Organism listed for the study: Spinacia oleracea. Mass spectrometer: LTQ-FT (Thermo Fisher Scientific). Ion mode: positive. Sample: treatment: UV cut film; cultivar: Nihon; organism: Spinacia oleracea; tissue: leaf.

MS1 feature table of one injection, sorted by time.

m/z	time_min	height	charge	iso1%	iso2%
614.312	49.88	1.2e4	-	-	-
236.184	49.91	1.8e4	-	-	-
691.097	49.91	1.3e4	-	-	-
691.062	50.01	8.0e3	-	-	-
311.995	50.04	7.5e3	-	-	-
614.317	50.08	9.9e3	-	-	-
552.856	50.14	8.6e3	-	-	-
649.560	50.17	8.6e3	-	-	-
789.786	50.17	8.5e3	-	-	-
1219.784	50.21	7.4e3	-	-	-
309.998	50.24	2.2e4	-	-	-
236.184	50.24	2.0e4	-	-	-
583.416	50.24	1.3e4	1	42	-
394.907	50.27	1.2e4	-	-	-
502.608	50.27	8.8e3	-	-	-
1382.108	50.27	8.6e3	-	-	-
691.084	50.30	1.5e4	-	-	-
394.915	50.30	7.6e3	-	-	-
460.730	50.34	7.6e3	-	-	-
311.995	50.43	1.0e4	-	-	-
970.614	50.43	8.5e3	1	43	-
773.522	50.43	7.6e3	1	48	-
1254.538	50.46	9.6e3	-	-	-
614.319	50.46	8.1e3	-	-	-
614.288	50.49	1.9e4	-	-	-
789.792	50.49	1.9e4	-	-	-
552.862	50.49	1.9e4	-	-	-
856.750	50.49	1.8e4	1	25	-
881.762	50.49	1.7e4	1	62	32
502.598	50.49	1.4e4	-	-	-
394.902	50.49	1.3e4	-	-	-
460.720	50.49	1.3e4	-	-	-
921.421	50.49	1.2e4	-	-	-
1251.297	50.49	1.1e4	-	-	-
740.525	50.49	1.0e4	1	57	-
1200.768	50.49	1.0e4	-	-	-
394.897	50.49	9.8e3	-	-	-
552.851	50.49	9.7e3	-	-	-
1121.645	50.49	9.1e3	1	69	-
894.706	50.49	9.0e3	-	-	-
